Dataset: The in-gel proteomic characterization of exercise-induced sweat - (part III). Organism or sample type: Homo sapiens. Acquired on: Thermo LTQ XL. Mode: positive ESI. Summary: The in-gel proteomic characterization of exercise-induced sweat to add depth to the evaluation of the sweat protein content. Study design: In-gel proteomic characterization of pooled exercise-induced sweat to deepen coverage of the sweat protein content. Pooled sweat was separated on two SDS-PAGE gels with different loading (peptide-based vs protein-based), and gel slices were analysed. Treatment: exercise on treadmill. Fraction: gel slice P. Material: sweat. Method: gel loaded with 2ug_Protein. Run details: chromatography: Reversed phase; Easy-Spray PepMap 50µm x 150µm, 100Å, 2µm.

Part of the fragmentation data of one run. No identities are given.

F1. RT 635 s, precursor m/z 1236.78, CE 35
1218.98/76
1217.93/45
1178.75/93
1162.55/62
1160.92/42
1142.77/999
1142.08/320
1132.38/63
1122.47/167
1104.65/196
1086.77/224
1084.91/70
1083.83/39
1048.71/184
1008.60/67
1006.79/29
993.54/65
992.68/87
990.84/189
976.82/131
922.59/56
810.97/26

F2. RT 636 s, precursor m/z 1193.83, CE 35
1175.93/101
1174.57/211
1134.59/108
1120.40/80
1117.90/55
1116.56/120
1103.82/286
1099.81/999
1098.95/761
1097.85/389
1079.93/145
1078.84/133
1054.25/70
1040.84/76
1010.97/60
1005.67/172
1004.87/55
985.11/129
983.66/59
933.93/69
913.02/108
858.02/80

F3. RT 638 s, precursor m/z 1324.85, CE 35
1250.48/28
1249.25/51
1248.48/191
1230.72/999
1229.98/135
1210.48/26
1158.64/66
1136.85/204
1064.68/106
970.78/46

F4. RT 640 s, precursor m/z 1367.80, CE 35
1349.44/30
1308.70/27
1305.01/22
1292.64/30
1291.70/30
1290.75/133
1273.76/299
1272.64/999
1253.16/22
1252.49/196
1179.86/35
1178.89/127
1158.58/31
1126.73/25
1106.75/77
1102.31/27
1084.83/54
1014.07/24
1012.83/21

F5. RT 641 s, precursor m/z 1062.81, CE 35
986.94/67
986.30/40
968.71/999
966.96/48
948.74/53
930.68/48
874.93/321
873.84/21
855.02/21
802.66/65
708.90/34

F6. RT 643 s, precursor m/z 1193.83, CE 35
1193.92/225
1173.54/118
1149.52/97
1135.59/319
1117.95/199
1116.72/488
1110.73/102
1099.83/979
1098.93/999
1097.93/266
1080.02/478
1078.88/257
1060.96/151
1036.47/159
1029.82/217
1022.63/146
1005.74/277
1004.61/529
985.45/248
953.04/335
945.16/108
838.49/162

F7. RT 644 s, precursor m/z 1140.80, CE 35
1105.05/55
1104.32/105
1100.71/72
1086.67/210
1064.76/232
1060.11/59
1047.18/469
1046.55/999
1026.67/128
1011.10/175
1010.01/91
1008.80/244
992.70/105
990.91/260
987.71/101
975.17/66
971.91/47
951.88/95
898.92/54
828.02/54
806.59/56
782.78/49

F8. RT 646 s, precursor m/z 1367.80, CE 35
1348.49/44
1291.68/58
1290.44/53
1289.49/43
1273.87/229
1272.66/999
1252.70/219
1200.53/38
1196.86/53
1179.68/100
1178.62/339
1159.96/28
1138.11/32
1107.77/45
1106.96/63
1084.46/73
1012.77/23
920.46/20

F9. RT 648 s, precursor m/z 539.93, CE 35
539.79/25
522.75/999
445.95/110
445.16/35

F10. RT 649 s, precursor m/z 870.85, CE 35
870.62/24
852.71/999
834.89/734
834.28/130
776.77/506
776.14/72
774.58/24
758.71/201
758.06/29
756.66/91
740.95/224
738.95/151
738.33/33

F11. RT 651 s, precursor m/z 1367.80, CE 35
1349.14/51
1312.46/32
1291.52/59
1290.68/77
1289.57/46
1279.42/21
1273.86/228
1272.75/999
1270.84/60
1252.82/261
1196.52/86
1186.29/50
1179.76/44
1178.63/119
1084.71/40
1012.68/32

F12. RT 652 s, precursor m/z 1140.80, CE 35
1122.64/327
1104.59/431
1086.81/385
1066.08/90
1064.95/240
1056.59/96
1055.32/140
1046.66/999
1045.81/71
1045.01/116
1026.20/331
1020.69/84
1010.91/98
1008.63/464
993.06/70
990.67/824
970.81/79
952.77/177
948.63/66
897.08/77
894.68/130
880.87/328

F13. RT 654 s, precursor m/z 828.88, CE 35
828.73/151
812.05/137
811.02/895
810.12/922
771.41/135
770.77/155
753.37/63
752.59/768
751.81/134
735.48/156
734.81/999
734.00/152
732.56/232
715.13/716
714.01/185
705.60/73
697.93/108
680.87/91
662.84/280
642.43/104
640.98/61
586.68/158

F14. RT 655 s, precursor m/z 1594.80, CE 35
1574.63/37
1518.55/53
1513.10/105
1500.57/829
1499.50/176
1480.64/999
1443.37/56
1428.73/121
1425.59/45
1422.69/180
1421.03/46
1406.43/788
1405.50/126
1400.30/72
1366.87/114
1347.60/138

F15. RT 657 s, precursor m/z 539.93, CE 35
522.75/999
446.00/110
445.37/36

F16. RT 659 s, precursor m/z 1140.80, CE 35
1104.58/326
1103.97/336
1103.28/69
1086.85/252
1065.80/69
1064.59/93
1046.86/999
1046.16/782
1044.67/274
1027.96/116
1025.95/189
1010.69/227
1009.39/162
1008.49/502
1004.98/132
1001.93/69
990.52/788
974.98/127
952.80/379
932.94/101
880.92/132
786.63/138

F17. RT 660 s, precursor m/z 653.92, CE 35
650.77/65
638.04/143
635.06/336
632.93/200
594.88/44
576.73/286
576.00/133
559.96/214
559.18/346
557.01/48
556.16/85
539.86/999
538.58/153
522.56/368
505.81/50
503.42/33
492.92/122
487.93/58
487.08/52
446.96/203
445.25/104
428.89/35

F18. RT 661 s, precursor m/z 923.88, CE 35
923.80/133
906.71/59
905.83/416
904.91/375
899.78/67
887.48/295
851.85/82
848.61/141
847.76/67
829.93/830
828.76/999
827.73/152
809.99/165
808.97/357
774.20/77
768.66/86
753.87/54
736.06/201
722.73/324
714.83/83
697.22/94
618.96/112

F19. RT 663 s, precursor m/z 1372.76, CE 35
1353.66/50
1344.71/51
1297.60/52
1296.52/165
1295.42/88
1278.60/999
1277.79/695
1276.03/204
1259.11/46
1257.99/86
1236.17/53
1229.55/55
1202.49/174
1188.23/59
1185.02/39
1183.71/54
1163.90/39
1111.88/100
1089.33/122
1054.81/49
998.31/67
923.73/51

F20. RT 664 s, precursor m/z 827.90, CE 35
827.57/80
811.80/337
810.92/623
810.10/745
809.03/176
807.67/121
792.91/188
791.93/128
780.68/75
752.78/465
744.84/210
735.23/472
734.46/999
720.62/74
715.13/328
697.93/563
694.67/170
663.13/84
658.34/149
640.84/84
586.84/92
586.09/134

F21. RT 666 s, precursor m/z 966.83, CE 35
948.86/92
930.80/104
890.81/38
872.73/999
854.68/51
852.81/44
836.93/37
834.89/79
800.57/25
796.42/21
778.97/124
758.78/34
742.84/23
740.97/48
724.85/28

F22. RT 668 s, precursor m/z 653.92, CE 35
653.81/195
652.36/105
639.30/356
637.14/532
635.89/301
633.03/383
629.98/81
597.34/70
596.51/161
577.95/96
559.96/340
558.86/576
542.79/117
540.32/337
539.59/999
505.02/380
482.70/125
464.71/97
445.99/106
429.01/195

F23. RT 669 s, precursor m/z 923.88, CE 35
923.97/482
906.93/500
905.69/673
904.81/838
887.63/244
886.67/512
849.76/240
848.13/246
847.14/703
846.16/268
838.95/202
835.17/150
829.94/496
828.81/999
827.74/211
811.82/168
809.62/273
808.94/345
791.19/274
737.20/420
735.01/558
514.94/146

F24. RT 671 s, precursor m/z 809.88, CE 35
809.75/237
793.78/26
792.85/894
791.95/999
716.96/36

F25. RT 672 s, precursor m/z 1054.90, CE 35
996.55/21
978.75/349
960.71/999
940.87/28
884.74/20
867.03/61
794.83/61

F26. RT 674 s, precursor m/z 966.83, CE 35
964.80/27
948.81/147
930.60/138
890.98/66
890.22/59
872.88/999
872.23/188
854.87/100
852.62/77
836.83/84
834.64/42
796.78/32
778.83/110
742.99/46
740.65/26

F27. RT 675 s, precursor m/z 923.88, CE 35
906.64/277
905.89/626
905.20/859
869.58/101
868.58/130
864.52/144
851.54/109
847.92/153
846.98/725
829.81/495
828.87/999
828.04/303
826.63/74
825.84/109
809.99/341
809.16/290
808.50/234
789.89/100
757.18/66
743.95/101
602.60/73
573.12/76

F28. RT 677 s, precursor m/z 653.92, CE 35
635.55/95
634.04/101
633.10/75
625.13/133
610.77/69
604.88/149
596.11/103
577.95/90
577.24/55
576.56/59
575.20/50
560.12/264
559.04/280
539.98/999
538.75/55
527.44/80
522.69/208
520.97/104
468.30/61
460.28/221
410.83/37
372.05/95

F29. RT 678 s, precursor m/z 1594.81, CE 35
1520.84/35
1517.05/82
1513.72/261
1500.93/358
1500.22/999
1480.67/575
1428.51/112
1423.93/54
1406.66/909
1385.20/93
1312.67/103
1199.13/132

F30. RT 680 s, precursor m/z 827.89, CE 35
828.20/98
811.73/558
810.80/806
809.75/466
794.03/67
793.26/79
792.25/447
775.42/90
771.19/126
770.51/240
763.08/94
752.76/501
751.74/221
734.92/999
734.00/336
732.65/214
715.70/118
714.94/201
697.91/399
640.81/166
604.27/109
568.74/93
